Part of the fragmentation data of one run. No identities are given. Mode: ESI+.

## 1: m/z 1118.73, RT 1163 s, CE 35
957.40 : 97, 986.52 : 230, 989.38 : 372, 1050.33 : 999, 1077.85 : 215, 1082.41 : 185, 1086.48 : 329, 1090.57 : 933

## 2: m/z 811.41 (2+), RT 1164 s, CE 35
308.22 : 50, 538.40 : 44, 666.11 : 188, 680.09 : 808, 680.95 : 114, 722.61 : 190, 727.71 : 62, 736.30 : 804, 737.02 : 999, 788.13 : 246, 788.89 : 69, 792.74 : 48, 793.57 : 133, 801.76 : 80, 994.52 : 45, 1065.46 : 95, 1066.54 : 92, 1164.53 : 253, 1165.59 : 191, 1166.59 : 61, 1221.61 : 99, 1222.61 : 76

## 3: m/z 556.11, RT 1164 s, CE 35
162.10 : 30, 409.99 : 999

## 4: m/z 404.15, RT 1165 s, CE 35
183.22 : 116, 194.76 : 319, 219.37 : 713, 225.24 : 652, 247.14 : 553, 254.46 : 180, 260.08 : 148, 285.28 : 94, 329.00 : 209, 340.40 : 289, 342.37 : 305, 352.20 : 500, 386.23 : 999, 388.40 : 244

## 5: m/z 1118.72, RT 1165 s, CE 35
675.87 : 334, 748.78 : 344, 825.77 : 612, 861.51 : 739, 897.23 : 769, 1074.74 : 999, 1082.77 : 656, 1100.62 : 443

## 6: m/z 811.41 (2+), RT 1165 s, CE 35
666.14 : 132, 671.55 : 32, 680.20 : 498, 681.07 : 104, 722.78 : 149, 723.43 : 29, 728.38 : 33, 736.71 : 999, 737.54 : 202, 780.22 : 27, 787.90 : 44, 788.57 : 151, 793.79 : 123, 802.14 : 35, 994.57 : 43, 1065.43 : 28, 1066.57 : 56, 1164.63 : 107, 1165.60 : 118, 1166.58 : 44, 1221.55 : 43, 1222.56 : 67

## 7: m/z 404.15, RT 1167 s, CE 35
147.22 : 110, 207.17 : 60, 225.17 : 814, 238.09 : 53, 242.16 : 88, 303.06 : 49, 330.19 : 91, 343.57 : 999, 376.41 : 625, 386.50 : 139, 387.98 : 166

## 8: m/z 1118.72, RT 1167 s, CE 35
701.15 : 240, 955.89 : 179, 1040.35 : 519, 1056.50 : 999, 1069.94 : 382, 1100.47 : 636

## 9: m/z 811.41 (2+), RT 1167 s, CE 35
308.22 : 33, 665.79 : 67, 666.53 : 99, 680.10 : 471, 681.02 : 112, 722.38 : 58, 722.99 : 74, 727.63 : 60, 736.62 : 999, 737.44 : 192, 788.18 : 162, 789.04 : 31, 793.55 : 115, 801.71 : 42, 994.49 : 32, 1065.49 : 64, 1066.53 : 48, 1164.60 : 173, 1165.62 : 114, 1166.71 : 47, 1221.60 : 58, 1222.62 : 44

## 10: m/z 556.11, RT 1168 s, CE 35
162.01 : 54, 330.97 : 52, 410.07 : 999, 510.16 : 25, 523.10 : 41, 531.68 : 22, 532.43 : 50, 538.42 : 53, 546.89 : 22

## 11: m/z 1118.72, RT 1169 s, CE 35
486.08 : 519, 501.12 : 214, 545.64 : 353, 601.70 : 999, 671.49 : 145, 862.37 : 361

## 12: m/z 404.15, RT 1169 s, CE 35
191.99 : 93, 195.20 : 130, 207.18 : 492, 225.19 : 999, 232.95 : 28, 283.17 : 97, 318.23 : 204, 340.24 : 74, 360.15 : 97, 361.30 : 102, 386.09 : 439, 388.12 : 38, 388.83 : 66, 395.20 : 135, 396.49 : 35

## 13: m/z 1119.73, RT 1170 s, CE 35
611.30 : 779, 759.00 : 780, 918.84 : 999, 1069.72 : 782

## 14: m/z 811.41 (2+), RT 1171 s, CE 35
666.10 : 168, 666.96 : 30, 680.14 : 552, 681.00 : 138, 722.67 : 125, 723.44 : 33, 727.70 : 55, 736.66 : 999, 737.50 : 237, 787.93 : 86, 788.75 : 177, 793.33 : 58, 794.09 : 55, 801.72 : 66, 994.36 : 32, 1065.53 : 76, 1066.53 : 53, 1164.53 : 166, 1165.57 : 143, 1166.58 : 61, 1221.65 : 55, 1222.62 : 67

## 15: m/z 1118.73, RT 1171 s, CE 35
1008.85 : 999, 1074.79 : 361, 1083.73 : 568

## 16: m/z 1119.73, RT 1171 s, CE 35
753.64 : 267, 938.97 : 759, 957.11 : 134, 1023.16 : 999, 1087.43 : 400, 1091.48 : 411

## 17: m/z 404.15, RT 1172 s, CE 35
130.25 : 58, 180.13 : 85, 207.06 : 90, 212.09 : 41, 224.58 : 284, 225.25 : 999, 241.76 : 120, 297.60 : 44, 348.38 : 112, 351.55 : 250, 360.39 : 99, 361.01 : 94, 372.41 : 165, 376.26 : 130, 386.24 : 839

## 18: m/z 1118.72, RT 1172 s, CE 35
614.65 : 313, 841.28 : 999, 971.73 : 80

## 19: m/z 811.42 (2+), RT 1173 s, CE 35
308.20 : 24, 666.10 : 125, 666.88 : 25, 680.11 : 532, 681.04 : 68, 722.65 : 151, 727.80 : 43, 736.57 : 999, 737.46 : 186, 787.86 : 92, 788.59 : 119, 793.19 : 53, 794.05 : 39, 801.73 : 63, 994.46 : 36, 1065.52 : 77, 1066.52 : 39, 1164.59 : 154, 1165.60 : 109, 1166.62 : 26, 1221.63 : 65, 1222.71 : 37

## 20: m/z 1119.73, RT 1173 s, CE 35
360.14 : 630, 778.21 : 999, 989.85 : 645, 1083.30 : 583

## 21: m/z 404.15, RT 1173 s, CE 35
152.12 : 129, 179.97 : 352, 207.19 : 326, 221.75 : 170, 225.05 : 999, 233.17 : 166, 234.31 : 161, 242.16 : 259, 270.39 : 151, 302.12 : 201, 303.25 : 194, 329.10 : 110, 349.14 : 146, 358.20 : 129, 359.95 : 147, 360.57 : 294, 368.39 : 68, 372.24 : 767, 386.23 : 218, 388.15 : 266, 389.22 : 226, 394.85 : 376

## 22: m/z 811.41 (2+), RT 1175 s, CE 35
665.84 : 85, 666.51 : 164, 680.16 : 709, 680.99 : 152, 722.76 : 164, 728.05 : 83, 736.43 : 782, 737.11 : 999, 788.21 : 284, 788.90 : 65, 793.18 : 90, 794.10 : 74, 801.75 : 53, 994.52 : 44, 995.54 : 60, 1065.49 : 72, 1066.54 : 78, 1164.53 : 182, 1165.55 : 200, 1166.53 : 83, 1221.66 : 86, 1222.57 : 61

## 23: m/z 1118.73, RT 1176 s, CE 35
628.27 : 165, 639.38 : 198, 692.04 : 291, 779.97 : 85, 835.55 : 999, 895.73 : 167, 957.69 : 165, 969.14 : 245, 989.38 : 149

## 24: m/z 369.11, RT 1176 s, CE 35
130.13 : 45, 173.97 : 29, 175.15 : 28, 207.11 : 999, 225.11 : 25, 249.17 : 33, 327.18 : 24, 351.14 : 36

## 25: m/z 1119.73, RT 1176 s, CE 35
877.68 : 999, 957.63 : 526, 1005.65 : 898

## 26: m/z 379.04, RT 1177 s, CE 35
310.02 : 309, 310.99 : 999

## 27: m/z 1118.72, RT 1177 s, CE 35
386.33 : 168, 487.81 : 286, 680.11 : 162, 809.32 : 51, 987.55 : 51, 989.54 : 75, 1044.96 : 190, 1075.29 : 46, 1080.65 : 999

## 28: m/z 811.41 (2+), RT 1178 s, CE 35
308.31 : 32, 665.76 : 32, 666.43 : 104, 680.11 : 444, 680.96 : 110, 722.84 : 145, 727.70 : 51, 736.70 : 999, 737.48 : 216, 787.83 : 53, 788.62 : 150, 793.08 : 41, 793.91 : 46, 801.92 : 42, 994.45 : 40, 1065.50 : 52, 1066.47 : 53, 1164.57 : 107, 1165.52 : 142, 1166.59 : 57, 1221.66 : 38, 1222.65 : 72

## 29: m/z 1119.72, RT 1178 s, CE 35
803.52 : 912, 957.44 : 667, 984.73 : 956, 1092.52 : 999

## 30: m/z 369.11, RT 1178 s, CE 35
147.02 : 20, 174.59 : 48, 207.16 : 999, 225.07 : 91, 249.19 : 30, 323.02 : 22, 327.14 : 29, 333.08 : 21, 337.12 : 21, 351.13 : 137, 359.67 : 27

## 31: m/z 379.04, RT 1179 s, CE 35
310.06 : 462, 310.96 : 999

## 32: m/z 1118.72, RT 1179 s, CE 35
627.07 : 932, 649.09 : 97, 675.70 : 117, 834.49 : 233, 942.75 : 395, 997.38 : 999, 1018.57 : 133, 1068.53 : 350, 1090.72 : 313, 1100.10 : 577

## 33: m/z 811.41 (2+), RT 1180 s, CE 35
666.09 : 136, 667.11 : 29, 679.84 : 245, 680.51 : 381, 722.44 : 40, 723.07 : 107, 728.11 : 54, 736.66 : 999, 737.42 : 233, 788.26 : 155, 788.99 : 37, 793.19 : 40, 794.05 : 60, 801.77 : 29, 994.48 : 38, 1065.54 : 60, 1066.52 : 59, 1164.58 : 137, 1165.59 : 155, 1166.60 : 32, 1221.55 : 62, 1222.50 : 49

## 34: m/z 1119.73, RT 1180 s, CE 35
957.80 : 400, 963.98 : 999, 1044.43 : 370, 1101.42 : 57

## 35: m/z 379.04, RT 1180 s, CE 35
310.01 : 316, 310.98 : 999

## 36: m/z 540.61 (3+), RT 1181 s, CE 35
208.00 : 185, 298.23 : 99, 339.18 : 114, 378.26 : 865, 406.25 : 662, 414.44 : 328, 420.44 : 831, 439.07 : 228, 452.05 : 112, 478.33 : 293, 494.28 : 260, 509.55 : 177, 514.06 : 167, 518.95 : 375, 522.82 : 999, 523.94 : 191, 584.61 : 542, 736.81 : 579, 809.57 : 309, 923.78 : 276, 1177.59 : 181

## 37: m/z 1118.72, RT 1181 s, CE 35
783.06 : 137, 1029.98 : 999, 1100.81 : 166

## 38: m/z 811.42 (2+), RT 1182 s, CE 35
308.19 : 27, 665.86 : 73, 666.54 : 75, 680.10 : 446, 681.01 : 55, 722.61 : 125, 727.77 : 33, 736.62 : 999, 737.46 : 149, 788.18 : 172, 789.05 : 39, 793.09 : 50, 794.06 : 52, 801.77 : 57, 994.49 : 36, 1065.53 : 62, 1066.48 : 39, 1164.58 : 153, 1165.60 : 92, 1166.60 : 28, 1221.61 : 56, 1222.65 : 35

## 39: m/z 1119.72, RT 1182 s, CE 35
610.81 : 366, 736.68 : 223, 772.60 : 296, 897.64 : 178, 959.54 : 183, 988.61 : 282, 1023.63 : 275, 1067.38 : 999, 1086.42 : 108

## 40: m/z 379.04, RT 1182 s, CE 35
310.08 : 436, 310.96 : 999

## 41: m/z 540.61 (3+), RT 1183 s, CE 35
208.62 : 408, 247.63 : 225, 251.17 : 77, 317.78 : 525, 366.11 : 134, 377.63 : 126, 378.46 : 223, 411.13 : 398, 433.71 : 142, 484.99 : 94, 492.29 : 188, 494.02 : 247, 509.34 : 546, 522.40 : 504, 523.28 : 337, 525.69 : 598, 707.20 : 379, 736.38 : 999, 738.15 : 331, 1076.62 : 47

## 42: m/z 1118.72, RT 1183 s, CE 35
835.48 : 405, 962.51 : 239, 989.06 : 374, 1077.64 : 999, 1118.71 : 277

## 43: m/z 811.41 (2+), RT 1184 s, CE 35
308.26 : 24, 666.08 : 124, 680.12 : 470, 680.96 : 85, 722.71 : 135, 727.76 : 54, 736.61 : 999, 737.47 : 213, 787.90 : 94, 788.58 : 118, 793.12 : 79, 793.99 : 61, 801.54 : 29, 802.21 : 39, 994.47 : 37, 1065.50 : 69, 1066.53 : 41, 1164.56 : 160, 1165.52 : 117, 1166.55 : 32, 1221.54 : 78, 1222.59 : 53

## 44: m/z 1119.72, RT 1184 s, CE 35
698.66 : 312, 709.45 : 308, 775.19 : 354, 1055.54 : 728, 1057.92 : 999, 1101.21 : 653

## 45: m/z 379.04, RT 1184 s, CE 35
309.98 : 310, 311.00 : 999

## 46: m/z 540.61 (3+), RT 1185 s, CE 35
214.14 : 146, 267.65 : 114, 278.15 : 155, 310.07 : 74, 313.90 : 86, 323.19 : 90, 327.21 : 172, 379.27 : 167, 383.50 : 146, 411.59 : 112, 416.34 : 114, 476.06 : 288, 478.60 : 155, 486.83 : 41, 522.39 : 316, 526.21 : 121, 531.33 : 74, 582.60 : 111, 626.43 : 138, 649.20 : 87, 662.14 : 145, 736.50 : 999

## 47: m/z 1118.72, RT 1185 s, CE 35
673.78 : 47, 682.38 : 98, 939.88 : 235, 972.40 : 108, 1030.71 : 80, 1080.56 : 999

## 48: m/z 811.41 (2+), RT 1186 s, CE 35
666.13 : 132, 680.15 : 510, 680.99 : 146, 722.76 : 144, 723.53 : 42, 727.75 : 46, 728.57 : 31, 736.66 : 999, 737.46 : 233, 787.88 : 65, 788.56 : 192, 793.20 : 61, 794.18 : 63, 801.71 : 70, 994.40 : 43, 1065.50 : 74, 1066.53 : 66, 1164.50 : 148, 1165.60 : 144, 1166.59 : 40, 1221.59 : 49, 1222.54 : 41

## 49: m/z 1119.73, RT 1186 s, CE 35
647.39 : 169, 652.46 : 92, 709.39 : 342, 777.90 : 217, 859.74 : 320, 961.16 : 72, 1055.37 : 216, 1087.29 : 999, 1092.95 : 173, 1101.43 : 87

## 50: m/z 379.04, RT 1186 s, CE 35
310.04 : 323, 311.01 : 999

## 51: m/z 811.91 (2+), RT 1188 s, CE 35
666.27 : 83, 667.05 : 58, 680.43 : 516, 681.48 : 55, 722.82 : 107, 723.46 : 34, 728.01 : 39, 736.96 : 999, 738.00 : 80, 788.31 : 131, 788.97 : 114, 793.69 : 92, 794.66 : 33, 802.24 : 68, 995.48 : 32, 1065.48 : 30, 1066.54 : 70, 1067.57 : 30, 1164.57 : 82, 1165.60 : 156, 1166.63 : 55, 1222.60 : 81

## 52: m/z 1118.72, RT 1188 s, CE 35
528.18 : 449, 544.94 : 368, 736.76 : 180, 809.52 : 425, 892.19 : 999, 908.35 : 207, 970.21 : 420, 988.48 : 529, 1036.26 : 803, 1066.64 : 951

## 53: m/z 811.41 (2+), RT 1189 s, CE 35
308.31 : 29, 666.18 : 129, 680.15 : 473, 681.03 : 84, 722.76 : 153, 723.56 : 48, 728.03 : 73, 736.66 : 999, 737.46 : 239, 787.84 : 54, 788.58 : 164, 793.19 : 59, 794.04 : 58, 801.83 : 39, 994.46 : 40, 1065.53 : 65, 1066.53 : 50, 1164.56 : 136, 1165.55 : 145, 1166.62 : 55, 1221.62 : 41, 1222.55 : 56

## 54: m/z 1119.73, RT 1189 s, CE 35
503.99 : 140, 519.40 : 129, 561.10 : 199, 583.26 : 328, 775.45 : 162, 842.43 : 240, 890.43 : 46, 997.19 : 437, 1021.97 : 999, 1028.35 : 426, 1051.54 : 279, 1060.83 : 176, 1092.09 : 118

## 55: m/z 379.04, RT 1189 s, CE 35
310.03 : 351, 310.99 : 999

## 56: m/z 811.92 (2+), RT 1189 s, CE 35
666.22 : 94, 667.06 : 110, 680.26 : 467, 681.01 : 249, 722.75 : 95, 723.54 : 107, 728.10 : 69, 736.85 : 999, 737.51 : 634, 788.35 : 157, 789.11 : 143, 793.63 : 116, 794.45 : 45, 801.88 : 38, 802.51 : 71, 995.50 : 46, 1066.51 : 76, 1164.64 : 87, 1165.62 : 188, 1166.61 : 109, 1222.55 : 75, 1223.71 : 50

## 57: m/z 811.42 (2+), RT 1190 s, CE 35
665.80 : 46, 666.47 : 82, 680.12 : 444, 680.96 : 99, 722.42 : 80, 723.24 : 73, 727.63 : 49, 736.62 : 999, 737.47 : 209, 788.08 : 125, 788.99 : 36, 793.14 : 77, 793.93 : 56, 802.04 : 48, 994.45 : 34, 1065.48 : 48, 1066.42 : 56, 1164.53 : 129, 1165.54 : 111, 1166.58 : 33, 1221.59 : 51, 1222.65 : 42

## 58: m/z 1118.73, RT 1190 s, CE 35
497.14 : 744, 704.17 : 800, 969.21 : 460, 1008.62 : 710, 1082.17 : 999

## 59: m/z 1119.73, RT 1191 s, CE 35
530.30 : 175, 630.17 : 222, 810.79 : 901, 918.11 : 289, 1074.75 : 557, 1100.76 : 999, 1101.66 : 582

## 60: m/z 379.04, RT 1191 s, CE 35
310.00 : 320, 310.97 : 999

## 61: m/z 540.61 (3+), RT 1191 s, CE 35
176.28 : 210, 309.93 : 678, 312.24 : 185, 326.13 : 187, 328.27 : 105, 377.75 : 208, 392.35 : 310, 393.43 : 128, 394.09 : 102, 411.19 : 999, 426.93 : 173, 443.37 : 382, 471.83 : 133, 481.34 : 386, 482.98 : 211, 491.47 : 209, 513.12 : 123, 522.36 : 217, 523.15 : 245, 637.58 : 500, 728.00 : 300, 736.35 : 663

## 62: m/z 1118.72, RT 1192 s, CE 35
863.64 : 969, 1058.52 : 999

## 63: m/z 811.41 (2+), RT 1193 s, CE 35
308.28 : 28, 666.12 : 126, 666.95 : 28, 680.08 : 487, 680.94 : 68, 722.73 : 124, 727.95 : 40, 736.63 : 999, 737.38 : 166, 788.11 : 147, 788.96 : 43, 793.14 : 66, 794.10 : 40, 801.82 : 73, 994.49 : 29, 1065.58 : 77, 1066.53 : 40, 1164.58 : 134, 1165.61 : 114, 1166.60 : 30, 1221.57 : 58, 1222.59 : 43

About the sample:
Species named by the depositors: Brassica oleracea var. capitata
Mass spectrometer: LTQ-FT (Thermo Fisher Scientific)
Run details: tissue: leaf; treatment: 6t compost; organism: Brassica oleracea var. capitata; cultivar: YR Seisyun
Dataset: Effect of compost for cabbage metabolites
Repository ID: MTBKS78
